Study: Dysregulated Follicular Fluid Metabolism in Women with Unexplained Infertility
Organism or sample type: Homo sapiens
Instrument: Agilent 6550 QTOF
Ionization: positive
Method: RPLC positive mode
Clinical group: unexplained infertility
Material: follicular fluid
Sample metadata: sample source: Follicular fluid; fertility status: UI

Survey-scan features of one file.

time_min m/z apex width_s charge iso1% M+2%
5.61 174.1303 3.5e4 17 - - -
5.61 250.0854 2.4e4 17 - - -
5.61 332.2408 2.3e4 17 1 21 -
5.61 331.2075 2.2e4 13 - - -
5.61 235.1316 2.0e4 52 1 20 -
5.66 286.2154 1.5e6 14 1 20 13
5.66 222.1480 2.4e5 14 - - -
5.66 371.2258 2.1e5 10 - - -
5.66 388.2523 1.4e5 10 1 15 -
5.66 393.2076 1.4e5 10 1 16 -
5.66 218.1528 4.4e4 14 - - -
5.66 416.2829 3.5e4 10 - - -
5.66 248.2205 2.6e4 10 - - -
5.66 311.1854 2.5e4 20 1 22 -
5.66 237.1833 2.4e4 20 - - -
5.72 181.1216 4.3e4 24 1 13 -
5.72 585.3709 3.0e4 13 1 32 -
5.78 314.2312 3.7e5 18 1 17 -
5.78 162.1266 9.4e4 14 - - -
5.78 265.1028 9.2e4 14 1 11 10
5.78 180.1376 8.5e4 14 - - -
5.78 100.0750 5.7e4 18 - - -
5.78 287.0841 2.4e4 14 - - -
5.78 338.2305 2.1e4 17 - - -
5.78 295.1885 2.1e4 28 - - -
5.83 561.4715 5.0e5 17 1 34 6
5.83 122.0960 1.4e5 14 - - -
5.89 294.1586 1.2e5 14 1 19 -
5.95 393.2844 8.0e5 25 1 22 3
5.95 158.1531 4.5e5 17 1 9 -
5.95 575.4860 1.0e5 25 1 35 6
6.01 376.2592 1.1e7 31 1 31 4
6.01 421.3154 4.0e6 25 1 24 3
6.01 751.5088 7.6e5 22 1 48 10
6.01 398.2395 4.6e5 25 1 21 3
6.01 773.4900 1.9e5 22 1 44 10
6.01 415.2514 1.9e5 14 - - -
6.01 407.2993 1.6e5 25 1 23 3
6.01 432.2778 1.5e5 14 1 18 -
6.01 437.2332 1.1e5 14 1 19 -
6.01 292.1997 3.7e4 25 - - -
6.01 768.5333 3.7e4 22 1 46 12
6.01 367.2662 2.1e4 14 1 22 -
6.01 582.8552 2.0e4 22 2 69 -
6.06 435.3300 5.0e4 31 1 28 -
6.06 449.3454 3.8e4 38 1 29 -
6.13 279.0919 1.9e5 24 1 18 2
6.13 142.1579 5.2e4 17 - - -
6.13 543.0336 2.4e4 20 1 24 63
6.19 316.2464 1.5e5 20 1 18 3
6.19 453.3408 1.2e5 14 1 23 -
6.19 475.3222 7.8e4 14 - - -
6.19 505.0271 3.8e4 38 1 14 19
6.19 599.3859 2.2e4 21 1 38 -
6.25 459.2777 2.2e5 13 - - -
6.25 476.3048 1.8e5 10 1 20 -
6.25 481.2591 1.1e5 10 - - -
6.25 504.3345 4.2e4 10 - - -
6.25 340.2470 2.7e4 31 1 23 -
6.29 331.2253 1.9e6 28 1 21 -
6.29 287.1994 6.3e4 24 1 21 -
6.29 353.2069 3.5e4 28 1 25 -
6.29 410.2176 3.3e4 28 1 27 34
6.29 330.2182 2.2e4 31 - - -
6.29 182.1890 1.9e4 17 - - -
6.35 333.2375 9.3e4 27 1 18 -
6.35 313.2138 4.1e4 38 - - -
6.41 289.2142 4.7e4 27 1 19 -
6.41 309.2037 1.9e4 53 - - -
6.47 274.2726 2.0e5 30 1 15 2
6.47 235.1676 6.1e4 36 1 22 -
6.47 150.1036 3.4e4 14 - - -
6.47 277.1781 2.8e4 40 1 27 -
6.47 437.1907 2.4e4 36 1 30 -
6.47 207.1730 2.0e4 39 1 20 -
6.52 460.2677 6.9e5 27 1 29 4
6.52 415.2096 3.4e5 27 1 24 4
6.52 342.2620 1.8e5 34 1 22 -
6.52 503.3035 1.4e5 14 - - -
6.52 520.3298 1.3e5 14 1 23 -
6.52 119.0850 9.3e4 33 1 11 -
6.52 525.2848 6.9e4 14 - - -
6.52 326.0835 5.0e4 17 1 20 32
6.52 446.2511 3.4e4 30 1 28 -
6.52 392.2519 2.8e4 30 - - -
6.52 548.3597 2.8e4 14 - - -
6.52 358.2556 2.0e4 39 - - -
6.58 190.1250 1.8e5 17 1 10 -
6.58 566.4236 2.8e4 10 - - -
6.58 285.2155 2.4e4 30 - - -
6.58 212.1058 2.0e4 16 - - -
6.58 366.2613 1.9e4 37 - - -
6.64 360.3077 6.8e4 27 1 20 -
6.64 387.1888 4.8e4 30 1 22 -
6.64 286.1418 3.0e4 30 1 20 -
6.69 139.1219 5.5e4 16 - - -
6.69 329.2099 3.8e4 46 - - -
6.69 337.2317 3.1e4 30 - - -
6.69 343.2902 2.0e4 19 - - -
6.69 221.1158 2.0e4 53 1 17 -
6.69 345.2607 1.9e4 61 - - -
6.74 218.1529 2.0e5 16 1 13 -
6.74 248.1632 1.5e5 16 - - -
6.74 564.3554 9.2e4 13 1 23 -
6.74 547.3290 7.3e4 13 - - -
6.74 386.2874 4.4e4 35 1 27 -
6.74 249.1830 4.1e4 36 1 19 -
6.74 569.3104 4.0e4 13 - - -
6.74 291.1933 2.2e4 68 - - -
6.74 592.3854 2.1e4 13 - - -
6.80 191.1783 6.1e4 46 1 15 -
6.80 343.2474 4.4e4 35 1 23 -
6.80 358.2918 2.8e4 103 1 21 -
6.80 313.2330 2.0e4 62 - - -
6.85 135.1160 3.7e4 48 1 15 -
6.85 416.3490 3.2e4 19 1 30 -
6.85 323.2192 3.1e4 59 - - -
6.85 365.2275 2.5e4 75 1 23 -
6.85 275.1984 2.3e4 107 - - -
6.85 390.3183 2.1e4 72 1 20 -
6.90 404.3347 1.7e5 31 1 22 -
6.90 311.2200 1.7e5 31 1 18 -
6.90 293.2086 4.0e4 86 1 22 -
6.90 341.2663 2.8e4 34 - - -
6.90 328.2473 2.2e4 37 - - -
6.95 317.2442 3.8e5 38 1 17 2
6.95 356.2775 1.8e5 28 1 22 -
6.95 381.2590 1.7e5 28 1 22 4
6.95 333.2015 7.1e4 28 1 21 -
6.95 608.3810 5.9e4 12 - - -
6.95 360.2890 5.9e4 87 - - -
6.95 299.2347 4.7e4 35 1 22 -
6.95 591.3547 3.1e4 12 - - -
6.95 613.3363 2.5e4 12 - - -
7.06 315.2308 6.8e6 46 1 21 -
7.06 368.2773 1.1e5 42 1 22 -
7.06 297.2203 7.6e4 46 1 22 -
7.06 337.2125 7.5e4 38 1 23 12
7.06 629.4517 3.3e4 28 1 41 20
7.06 109.0643 2.9e4 55 1 10 -
7.10 344.2770 5.3e4 46 1 24 -
7.10 115.0537 2.3e4 149 - - -
7.17 163.0377 3.6e4 37 1 10 -
7.17 652.4069 3.4e4 12 - - -
7.21 149.0228 1.3e6 37 1 8 1
7.21 301.1397 5.5e5 33 1 17 2
7.21 279.1578 4.6e5 37 1 14 2
7.21 205.0849 2.0e5 37 1 12 1
7.21 121.0279 1.2e5 37 1 8 -
7.21 579.2890 7.3e4 25 1 34 7
7.26 324.2154 3.4e5 42 - - -
7.32 609.2775 2.0e5 30 1 31 7
7.32 321.1644 5.1e4 30 1 20 11
7.38 325.2296 7.1e4 50 1 17 -
7.50 388.3029 3.0e4 99 1 23 -
7.50 273.1830 1.8e4 44 1 22 -
7.56 478.3856 5.4e4 38 1 29 8
7.56 291.2300 1.9e4 97 1 24 -
7.61 455.3098 3.4e4 44 1 31 -
7.67 328.1380 7.8e4 17 1 18 8
7.67 319.0767 2.0e4 59 1 23 -
7.67 384.2332 2.0e4 14 - - -
7.72 361.2917 1.9e4 93 - - -
7.77 370.2930 1.8e5 41 1 20 -
7.77 395.3603 3.5e4 31 1 27 -
7.84 358.9784 3.8e5 45 - - -
7.84 360.9760 2.4e5 45 1 13 12
7.84 551.3174 2.4e4 35 1 35 -
7.90 394.2913 4.2e4 45 - - -
7.90 302.3034 3.2e4 35 1 19 -
7.90 568.3441 3.0e4 31 - - -
7.90 343.1298 2.0e4 35 1 21 -
7.95 271.2042 1.3e5 35 1 19 -
7.95 374.3240 1.0e5 51 1 21 -
7.95 351.2484 4.6e4 51 - - -
8.01 359.9817 5.8e4 48 - - -
8.01 327.2505 5.0e4 62 - - -
8.01 329.2658 3.2e4 45 - - -
8.01 344.3129 2.1e4 57 1 23 -
8.01 395.2924 1.9e4 44 - - -
8.07 279.2303 1.1e5 76 1 18 -
8.07 295.2251 9.5e4 38 1 17 -
8.07 612.3700 4.5e4 31 1 33 9
8.07 595.3440 2.9e4 31 - - -
8.07 349.2326 2.9e4 69 1 23 -
8.07 406.3493 2.3e4 62 1 28 -
8.07 339.2483 2.3e4 38 1 29 -
8.12 362.3236 3.6e4 31 1 26 -
8.12 342.2977 3.6e4 54 - - -
8.12 299.2549 2.4e4 41 1 20 -
8.12 235.2038 2.1e4 78 1 19 -
8.18 468.3058 1.2e5 34 1 23 5
8.18 372.3084 1.1e5 54 1 22 -
8.18 277.2146 5.9e4 79 1 19 -
8.18 402.3189 3.4e4 48 1 24 -
8.18 307.2240 2.8e4 106 - - -
8.24 309.2404 8.6e4 51 1 18 -
8.24 656.3960 5.8e4 30 1 34 9
8.24 297.2384 3.2e4 54 1 21 -
8.24 639.3696 3.2e4 30 1 41 -
8.29 376.3397 1.4e5 33 - - -
8.29 353.2639 8.4e4 27 1 21 -
8.29 313.2715 6.0e4 83 1 21 -
8.29 281.2454 4.9e4 52 1 20 -
8.29 396.3078 3.9e4 36 - - -
8.29 439.3154 2.0e4 33 - - -
8.35 399.3234 6.8e4 39 1 29 -
8.35 397.3071 3.3e4 40 - - -
8.35 357.1444 2.7e4 33 1 23 -
8.35 354.2971 1.9e4 33 - - -
8.41 700.4222 6.3e4 26 1 38 10
8.41 683.3956 3.5e4 26 - - -
8.41 285.2401 2.6e4 33 1 21 -
8.41 253.2138 2.1e4 43 - - -
8.41 330.2978 2.0e4 30 - - -
8.41 414.3138 2.0e4 64 - - -
8.46 494.3222 5.4e5 28 1 24 -
8.46 388.3398 1.4e5 22 1 22 -
8.46 293.2456 9.4e4 32 1 20 -
8.46 325.2717 6.5e4 25 1 23 -
8.46 415.3180 6.3e4 36 - - -
8.46 365.2636 5.7e4 28 1 25 -
8.46 413.3022 4.9e4 43 - - -
8.46 269.2456 3.8e4 26 1 19 -
8.46 516.3043 2.8e4 25 - - -
8.46 355.2797 2.4e4 28 - - -
8.46 416.3276 2.4e4 36 - - -
8.46 237.2198 2.2e4 32 1 20 -
8.46 261.2196 2.0e4 87 - - -
8.51 311.2559 7.8e4 66 1 20 -
8.51 744.4484 5.9e4 25 1 39 12
8.51 431.3126 4.5e4 22 1 31 -
8.51 378.3543 3.6e4 28 1 22 -
8.51 727.4215 3.0e4 25 - - -
8.51 242.2826 2.4e4 25 - - -
8.51 442.3485 2.3e4 29 - - -
8.51 343.2837 1.9e4 25 - - -
8.57 168.9767 6.6e4 25 1 10 9
8.57 482.3212 6.3e4 25 1 26 7
8.57 356.3130 3.8e4 22 1 19 -
8.57 399.2468 3.6e4 22 - - -
8.57 486.3736 2.4e4 25 - - -
8.57 441.3215 2.2e4 22 - - -
8.57 358.3284 2.0e4 18 1 20 -
8.62 542.3195 1.1e5 25 1 26 -
8.62 398.3236 9.1e4 25 - - -
8.62 377.3254 5.7e4 22 1 22 -
8.62 788.4739 4.4e4 25 1 41 13
8.62 493.0133 3.2e4 35 1 13 19
8.62 422.3798 2.5e4 25 1 24 -
8.62 771.4473 2.1e4 25 - - -
8.67 520.3373 2.6e6 25 1 27 -
8.67 390.3554 2.0e5 22 1 23 3
8.67 295.2613 1.0e5 28 1 18 -
8.67 566.3179 4.7e4 19 1 55 -
8.67 502.3701 3.1e4 28 1 30 -
8.67 228.2308 2.8e4 28 1 16 -
8.67 485.3440 2.6e4 25 - - -
8.67 530.3984 2.4e4 25 - - -
8.67 454.2904 2.1e4 25 - - -
8.72 544.3373 1.7e6 25 1 29 -
8.72 367.2796 1.2e5 22 1 27 -
8.72 263.2355 1.1e5 38 1 18 -
8.72 245.2249 6.0e4 38 1 20 -
8.72 832.4992 2.9e4 25 1 43 12
8.72 507.3246 2.0e4 29 - - -
8.72 443.3330 2.0e4 32 - - -
8.77 568.3373 2.9e5 32 1 30 -
8.77 327.2877 1.8e5 32 1 20 3
8.77 529.3699 2.8e4 29 - - -
8.77 304.2977 2.7e4 38 1 23 -
8.77 466.4051 2.0e4 29 1 28 -
8.83 546.3935 6.1e4 19 1 26 5
8.83 465.3750 2.6e4 32 - - -
8.83 574.4234 2.1e4 32 1 40 -
8.88 482.4004 1.9e4 29 1 28 -
8.93 991.6687 1.8e6 29 1 51 16
8.93 424.3395 7.5e4 32 1 27 -
8.93 590.4221 5.2e4 29 1 33 7
8.93 618.4492 1.9e4 32 - - -
8.99 496.3404 1.2e7 47 1 38 6
8.99 478.3266 2.4e5 31 1 23 -
8.99 184.0723 1.1e5 38 - - -
8.99 104.1065 5.6e4 50 1 6 -
8.99 628.3800 2.7e4 32 1 36 8
8.99 573.3947 2.7e4 32 - - -
8.99 526.4271 2.6e4 31 1 28 -
8.99 611.3530 2.5e4 29 - - -
9.05 509.4004 1.9e4 26 - - -
9.10 634.4481 5.9e4 28 1 35 8
9.10 672.4062 4.1e4 29 1 39 10
9.10 655.3793 3.7e4 29 - - -
9.10 617.4215 3.2e4 29 - - -
9.10 570.4531 3.2e4 31 1 30 8
9.15 443.2304 1.4e5 41 1 26 5
9.15 570.3509 7.0e4 38 1 30 -
9.15 553.4267 1.9e4 31 - - -
9.20 518.3195 4.8e5 47 1 26 -
9.20 678.4742 6.6e4 24 1 34 8
9.20 661.4475 3.3e4 28 - - -
9.20 504.3403 3.0e4 33 - - -
9.20 459.2460 2.1e4 44 - - -
9.25 522.3530 2.7e6 28 1 26 -
9.25 480.3422 1.9e5 30 1 25 -
9.25 400.3391 1.2e5 31 1 27 -
9.25 232.0742 9.2e4 25 1 17 -
9.25 250.0848 7.9e4 25 1 16 -
9.25 722.5002 6.1e4 25 1 37 10
9.25 716.4323 6.1e4 28 1 43 10
9.25 699.4057 4.9e4 28 - - -
9.25 284.3287 3.4e4 37 1 18 -
9.25 614.4788 3.3e4 28 1 31 -
9.25 384.1908 2.6e4 22 1 30 -
9.25 407.2673 2.5e4 28 1 33 -
9.25 204.0793 2.4e4 25 - - -
9.25 597.4526 2.1e4 28 - - -
9.29 760.4585 8.4e4 27 1 40 11
9.29 705.4734 3.2e4 25 - - -
9.29 305.2452 3.2e4 28 1 23 -
9.29 658.5043 3.0e4 27 1 36 -
9.29 297.2770 2.4e4 28 - - -
9.36 482.3579 2.3e5 32 1 24 4
9.36 426.3556 1.8e5 24 1 27 -
9.36 510.3536 1.7e5 29 1 25 5
9.36 399.3230 7.9e4 27 - - -
9.36 743.4320 6.0e4 27 - - -
9.36 766.5260 4.8e4 24 1 40 11
9.36 329.2453 3.4e4 25 1 27 -
9.36 788.4736 3.3e4 29 1 37 -
9.36 744.4478 3.0e4 33 - - -
9.36 641.4786 2.2e4 24 - - -
9.40 804.4845 8.6e4 26 1 46 12
9.40 787.4583 6.5e4 26 - - -
9.40 572.3665 4.1e4 32 1 29 -
9.40 265.2509 3.3e4 32 1 19 -
9.40 413.3030 3.2e4 23 1 33 -
9.40 832.5001 2.9e4 38 1 41 14
9.40 749.4995 2.7e4 26 - - -
9.40 702.5303 2.5e4 26 1 35 -
9.40 415.3177 2.3e4 26 1 30 -
9.40 355.2816 2.0e4 26 - - -
9.46 315.2305 5.0e5 88 1 20 -
9.46 508.3736 2.2e5 29 1 25 -
9.46 548.3665 1.2e5 29 1 31 -
9.46 397.3081 1.1e5 23 1 29 -
9.46 848.5102 7.1e4 36 1 44 14
9.46 831.4838 4.7e4 33 - - -
9.46 482.3219 4.3e4 19 1 27 -
9.46 810.5513 3.3e4 26 1 45 12
9.46 331.2243 3.0e4 91 - - -
9.46 331.2607 2.6e4 26 1 23 -
9.46 407.3114 2.5e4 26 1 32 -
9.46 746.5561 1.9e4 29 1 40 -
9.51 256.2626 1.4e6 23 1 16 1
9.51 282.2773 2.3e4 45 - - -
9.51 876.5273 2.1e4 45 1 41 -
9.51 283.2636 1.9e4 20 - - -
9.55 358.2257 3.2e4 36 1 31 -
9.68 524.3704 1.0e7 29 1 35 5
9.68 546.3511 6.2e5 33 1 26 -
9.68 506.3575 9.5e4 29 1 31 -
9.68 270.3128 4.7e4 23 1 18 -
9.68 333.2763 3.8e4 29 1 24 -
9.68 875.5093 2.7e4 39 - - -
9.73 550.3815 1.4e5 19 1 28 -
9.73 270.2777 9.1e4 39 1 17 -
9.73 268.2981 7.3e4 24 1 20 -
9.73 310.3084 5.6e4 29 - - -
9.73 311.3057 3.7e4 26 - - -
9.73 428.3693 2.2e4 29 - - -
9.73 543.3407 2.0e4 29 2 59 -
9.73 562.3237 1.9e4 36 1 32 -
9.79 892.5368 5.1e4 61 1 50 16
9.84 936.5629 5.0e4 49 1 52 16
9.84 510.3886 4.0e4 23 1 28 -
9.89 298.3088 1.1e5 26 1 17 -
9.89 326.3396 1.1e5 19 1 22 -
9.89 540.4229 3.0e4 26 1 34 -
9.89 538.3838 2.7e4 28 1 32 -
9.89 604.3070 1.9e4 36 1 32 36
9.95 391.2828 5.0e5 21 1 23 -
9.95 436.3402 4.6e5 21 1 27 4
9.95 413.2640 2.4e5 19 1 22 4
9.95 149.0227 2.1e5 21 1 8 -
9.95 121.0279 5.9e4 21 - - -
9.95 502.0076 5.0e4 31 1 20 63
9.95 359.2922 4.0e4 21 1 31 -
9.95 980.5892 3.9e4 41 1 52 17
9.95 113.1318 3.9e4 21 - - -
9.95 715.4148 2.1e4 25 - - -
9.95 732.4420 2.1e4 25 1 48 -
9.95 167.0326 2.1e4 19 - - -
9.95 353.9830 1.9e4 31 - - -
10.00 284.2937 2.1e6 19 1 17 2
10.00 682.3603 2.0e6 19 1 36 7
10.00 637.3028 1.0e6 19 1 33 6
10.00 668.3436 6.9e4 19 1 42 10
10.00 659.2828 6.0e4 19 1 33 -
10.00 312.3237 5.2e4 49 1 22 -
10.00 920.5829 4.9e4 13 1 51 15
